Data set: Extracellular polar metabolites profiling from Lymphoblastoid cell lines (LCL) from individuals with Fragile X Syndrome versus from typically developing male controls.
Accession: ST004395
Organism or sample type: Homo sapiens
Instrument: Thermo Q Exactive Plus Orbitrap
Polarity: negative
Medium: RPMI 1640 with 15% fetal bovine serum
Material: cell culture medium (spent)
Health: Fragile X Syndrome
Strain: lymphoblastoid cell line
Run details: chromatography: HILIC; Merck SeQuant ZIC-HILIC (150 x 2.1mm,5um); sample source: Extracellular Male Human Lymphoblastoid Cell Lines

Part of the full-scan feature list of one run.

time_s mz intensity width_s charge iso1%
62 72.008 5.2e4 67 - -
62 199.098 5.1e4 39 - -
62 181.051 5.1e4 26 - -
62 127.014 5.0e4 29 - -
62 186.041 4.8e4 10 - -
62 123.038 4.6e4 16 - -
62 124.014 4.5e4 34 - -
62 92.928 4.2e4 19 - -
64 176.093 6.1e4 10 - -
64 199.081 5.4e4 20 - -
64 93.027 4.5e4 20 - -
68 120.032 5.3e4 25 - -
68 112.014 5.0e4 28 - -
68 163.069 4.8e4 15 - -
68 115.920 4.3e4 67 - -
70 249.078 5.2e4 16 - -
71 82.953 4.6e4 10 - -
71 220.147 4.3e4 4 - -
72 188.939 6.5e4 88 - -
74 136.998 7.7e4 6 - -
75 195.067 6.4e4 34 - -
75 131.060 5.7e4 66 - -
75 219.175 5.5e4 50 - -
80 117.020 2.1e5 6 - -
80 190.061 9.3e4 32 - -
80 106.048 8.5e4 22 - -
80 176.065 6.5e4 13 - -
80 186.066 6.4e4 18 - -
80 164.065 6.4e4 44 - -
80 108.933 5.8e4 72 - -
80 175.025 5.8e4 13 - -
80 92.013 5.7e4 105 - -
80 149.071 5.4e4 70 - -
80 110.071 5.1e4 32 - -
80 129.045 4.3e4 22 - -
81 109.003 7.3e4 34 - -
81 108.044 6.5e4 82 - -
81 215.105 5.2e4 34 - -
81 199.081 5.2e4 28 - -
81 186.041 5.2e4 12 - -
81 192.088 5.0e4 32 - -
81 113.023 4.9e4 64 - -
81 206.068 4.5e4 28 - -
83 136.998 7.0e4 10 - -
83 201.041 5.2e4 25 - -
83 103.998 4.3e4 18 - -
84 72.992 7.0e4 121 - -
84 207.088 6.5e4 38 - -
84 122.054 6.3e4 19 - -
84 190.081 5.6e4 15 - -
84 168.077 4.6e4 31 - -
84 124.039 4.6e4 34 - -
84 173.065 4.5e4 12 - -
84 207.052 4.3e4 9 - -
86 92.994 5.5e4 95 - -
86 215.057 5.3e4 32 - -
86 179.988 4.8e4 25 - -
87 155.082 4.9e4 26 - -
91 114.055 5.6e4 28 - -
94 112.003 5.5e4 39 - -
94 102.055 5.4e4 9 - -
96 123.066 7.3e4 26 - -
96 136.998 6.6e4 10 - -
96 164.057 5.3e4 19 - -
96 180.041 4.9e4 16 - -
97 117.020 1.7e5 10 - -
97 131.060 7.5e4 19 - -
97 214.109 6.7e4 111 - -
97 197.057 5.9e4 6 - -
97 129.045 5.8e4 6 - -
97 215.068 5.8e4 58 - -
97 217.084 5.7e4 13 - -
97 96.044 5.3e4 18 - -
97 186.067 5.2e4 16 - -
97 216.052 5.1e4 51 - -
97 119.048 5.1e4 19 - -
97 174.086 4.9e4 23 - -
97 137.054 4.8e4 28 - -
97 215.105 4.6e4 7 - -
97 176.065 4.3e4 12 - -
99 100.998 1.0e5 10 - -
99 122.054 5.7e4 23 - -
99 109.076 4.7e4 6 - -
99 186.041 4.6e4 10 - -
99 135.044 4.4e4 34 - -
100 158.126 5.5e4 79 - -
103 136.998 1.0e5 12 - -
103 84.044 5.9e4 19 - -
103 167.045 4.6e4 34 - -
109 332.174 6.3e4 12 2 44
110 280.135 2.1e5 7 2 35
110 274.626 7.9e4 8 2 31
110 272.621 5.7e4 8 - -
111 287.143 2.1e5 9 2 31
112 194.905 3.8e5 120 - -
112 280.117 8.6e4 6 - -
112 547.262 6.4e4 9 1 33
112 186.041 6.2e4 10 - -
112 239.148 6.1e4 7 - -
112 148.070 5.9e4 9 - -
112 221.085 5.3e4 7 - -
112 258.122 5.3e4 10 - -
112 239.130 5.0e4 15 - -
112 252.089 4.4e4 4 - -
112 174.030 4.3e4 7 - -
112 274.125 2.8e5 9 - -
112 272.120 2.1e5 9 - -
113 266.120 1.3e5 9 2 42
113 225.133 1.3e5 7 - -
113 465.289 1.0e5 8 - -
113 258.104 6.2e4 6 - -
113 421.227 5.8e4 9 - -
113 260.109 5.7e4 6 - -
113 222.093 4.8e4 7 - -
114 323.190 4.5e4 9 - -
115 117.020 1.7e5 4 - -
115 281.125 1.5e5 10 2 35
115 279.164 9.0e4 8 - -
115 417.211 7.5e4 10 1 20
115 76.987 7.0e4 23 - -
115 149.071 6.9e4 31 - -
115 207.088 6.8e4 25 - -
115 220.083 6.5e4 6 - -
115 124.059 6.1e4 6 - -
115 152.082 5.8e4 36 - -
115 351.221 5.7e4 7 - -
115 439.274 5.2e4 9 1 33
115 267.109 4.9e4 10 - -
115 221.067 4.7e4 7 - -
115 84.044 4.2e4 6 - -
115 307.195 9.8e4 9 1 17
115 309.174 9.3e4 8 - -
115 467.305 7.2e4 8 - -
116 331.264 1.2e5 8 1 29
116 337.206 6.0e4 9 - -
116 381.232 4.7e4 10 - -
116 115.920 4.6e4 9 - -
117 329.249 2.2e5 7 1 24
117 353.200 6.3e4 9 - -
117 295.264 4.9e4 9 - -
118 269.249 2.2e5 9 1 20
118 161.913 1.0e5 30 - -
118 243.899 8.0e4 12 - -
118 255.244 6.5e4 7 - -
118 335.187 4.3e4 10 - -
118 305.249 2.3e5 8 1 24
118 309.280 7.3e4 9 1 17
118 277.217 4.5e4 9 - -
119 299.259 1.4e5 9 - -
119 189.104 8.5e4 9 - -
119 313.079 8.1e4 9 - -
119 307.264 6.8e4 9 - -
119 99.924 5.0e4 6 - -
119 249.580 4.5e4 7 - -
119 114.055 4.4e4 7 - -
119 297.244 2.4e5 10 1 19
119 307.145 2.2e5 7 1 22
119 271.228 2.0e5 13 - -
119 482.176 1.6e5 8 1 26
119 269.131 1.4e5 6 1 18
119 295.228 1.3e5 10 1 20
119 267.233 1.1e5 9 1 30
119 293.212 7.8e4 8 1 25
119 399.221 6.5e4 9 - -
121 241.217 2.6e5 9 1 16
121 262.095 6.7e4 7 - -
121 337.051 5.0e4 9 - -
121 379.216 4.7e4 9 - -
121 377.201 4.6e4 7 - -
121 277.145 2.7e5 7 1 17
121 249.078 1.2e5 9 - -
121 291.125 8.3e4 8 2 23
121 319.228 8.1e4 7 - -
121 276.089 5.2e4 7 - -
121 284.223 4.3e4 9 - -
122 268.068 3.1e5 7 - -
122 215.038 1.2e5 9 - -
122 225.186 1.0e5 6 - -
122 223.028 9.8e4 15 - -
122 497.167 9.6e4 10 1 26
122 187.098 9.1e4 23 - -
122 95.060 9.0e4 36 - -
122 280.622 8.7e4 8 - -
122 820.573 8.4e4 12 - -
122 215.067 8.2e4 7 - -
122 219.088 6.8e4 13 - -
122 167.057 6.4e4 32 - -
122 192.077 6.2e4 29 - -
122 188.082 5.1e4 13 - -
122 373.045 5.0e4 6 - -
122 374.245 3.7e5 8 1 22
122 229.054 2.8e5 7 1 12
122 293.645 1.6e5 6 2 31
122 351.127 1.2e5 7 1 21
122 495.182 1.2e5 5 - -
123 241.072 2.9e5 9 2 31
123 321.074 2.8e5 7 1 11
123 269.212 1.7e5 11 1 16
123 176.057 1.5e5 13 - -
123 213.186 1.3e5 12 - -
